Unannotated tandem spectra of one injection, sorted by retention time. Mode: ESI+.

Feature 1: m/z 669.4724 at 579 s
**intense [40-100%]** 669.474
**faint [0-10%]** 226.956,227.135,283.264,311.306,333.204,337.276,389.233,622.043,629.376

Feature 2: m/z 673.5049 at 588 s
**intense [40-100%]** 673.505
**faint [0-10%]** 184.074,335.217,391.245,670.478,671.480

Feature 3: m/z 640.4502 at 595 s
**intense [40-100%]** 640.449
**moderate [10-40%]** 255.237,283.266
**faint [0-10%]** 145.101,226.951,293.212,309.279,637.444

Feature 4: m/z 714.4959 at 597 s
**intense [40-100%]** 255.234,283.265,312.292,714.497
**moderate [10-40%]** 256.238,284.267,311.295,313.296,340.323,352.284,573.483,577.522,712.476
**faint [0-10%]** 590.513

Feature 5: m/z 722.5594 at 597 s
**intense [40-100%]** 722.556
**moderate [10-40%]** 719.500
**faint [0-10%]** 146.980,184.072,216.920,226.953,577.522,578.527,664.475,720.007,720.514,721.003

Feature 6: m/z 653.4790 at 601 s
**intense [40-100%]** 653.478
**moderate [10-40%]** 317.211
**faint [0-10%]** 158.966,216.924,226.948,297.247,318.214,337.279,373.242,651.427

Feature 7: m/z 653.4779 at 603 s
**intense [40-100%]** 653.476
**moderate [10-40%]** 317.211
**faint [0-10%]** 158.965,216.923,226.955,255.231,283.267,318.214,319.214,325.273,337.277,373.241,650.112,651.087

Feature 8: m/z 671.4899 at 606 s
**intense [40-100%]** 671.490
**moderate [10-40%]** 669.468,669.971
**faint [0-10%]** 129.987,158.965,226.951,333.204,389.230,668.114,668.187,668.455,668.792,669.365,669.912

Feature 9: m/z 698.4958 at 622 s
**intense [40-100%]** 698.489
**moderate [10-40%]** 226.953,559.490
**faint [0-10%]** 90.976,146.984,158.965,311.296,359.217,558.490

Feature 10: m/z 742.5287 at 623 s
**intense [40-100%]** 283.264,742.528
**moderate [10-40%]** 255.232,284.269,311.296,312.294,340.323,368.355,380.314,618.542
**faint [0-10%]** 226.954,341.328,603.533,605.546

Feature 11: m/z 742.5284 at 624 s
**intense [40-100%]** 283.265,742.530
**moderate [10-40%]** 255.235,284.268,311.297,312.296,340.323,341.326,368.353,618.544
**faint [0-10%]** 226.953,256.237,380.317,599.502

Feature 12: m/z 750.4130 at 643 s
**intense [40-100%]** 709.383,710.386,711.382
**moderate [10-40%]** 226.953,712.385
**faint [0-10%]** 216.926,361.274

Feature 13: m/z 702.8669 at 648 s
**intense [40-100%]** 226.954
**moderate [10-40%]** 158.966,362.926,645.369
**faint [0-10%]** 90.977,129.990,197.977,227.954,265.961,294.939,363.933,430.923,646.377,678.798

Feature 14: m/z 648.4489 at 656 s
**intense [40-100%]** 648.451
**moderate [10-40%]** 226.954
**faint [0-10%]** 129.990,158.966,441.288,560.499

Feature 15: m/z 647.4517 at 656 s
**intense [40-100%]** 647.454
**moderate [10-40%]** 90.980,129.987,226.955,265.963,441.298,560.504
**faint [0-10%]** 291.115,362.925

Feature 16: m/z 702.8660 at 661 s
**intense [40-100%]** 226.954
**moderate [10-40%]** 158.965,265.964,362.928
**faint [0-10%]** 90.977,294.936,430.919

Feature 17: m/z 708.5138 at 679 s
**intense [40-100%]** 495.268,551.331,607.394,663.456,664.459
**moderate [10-40%]** 439.211,496.272,552.332,608.395,609.398
**faint [0-10%]** 226.951,553.336,665.462,705.828

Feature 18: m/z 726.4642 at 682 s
**intense [40-100%]** 685.438,686.442
**moderate [10-40%]** 687.444

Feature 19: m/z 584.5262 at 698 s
**intense [40-100%]** 199.169,255.233
**moderate [10-40%]** 158.965,226.952,227.200,243.938,256.238,283.264,311.302,584.528
**faint [0-10%]** 107.968,129.990,242.925,284.268

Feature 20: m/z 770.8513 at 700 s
**intense [40-100%]** 226.953
**moderate [10-40%]** 158.964,294.938,362.928
**faint [0-10%]** 90.976,164.008,227.956,265.961,385.273,430.917,629.493,727.472

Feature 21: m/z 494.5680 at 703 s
**intense [40-100%]** 494.568
**moderate [10-40%]** 158.966
**faint [0-10%]** 85.103,90.978,226.953,242.283,270.314,492.554

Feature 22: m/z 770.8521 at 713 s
**intense [40-100%]** 226.952
**moderate [10-40%]** 158.965,362.929,430.916
**faint [0-10%]** 227.956,265.962,294.942,727.466

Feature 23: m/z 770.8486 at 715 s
**intense [40-100%]** 226.952
**moderate [10-40%]** 158.965,362.929,430.915
**faint [0-10%]** 90.979,265.966,294.940,727.466

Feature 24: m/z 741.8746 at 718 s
**intense [40-100%]** 226.952,265.962
**moderate [10-40%]** 129.990,158.964,313.274,362.931,401.938,599.503,600.513
**faint [0-10%]** 90.976,203.180,265.928,430.912,469.917

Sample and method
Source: Mus musculus
MS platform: impact
Preparation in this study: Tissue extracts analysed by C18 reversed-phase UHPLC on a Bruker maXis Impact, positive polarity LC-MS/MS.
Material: uterus
Treatment: Trichomonas colonization
Method: C18 RP-UHPLC positive maXis Impact
MassIVE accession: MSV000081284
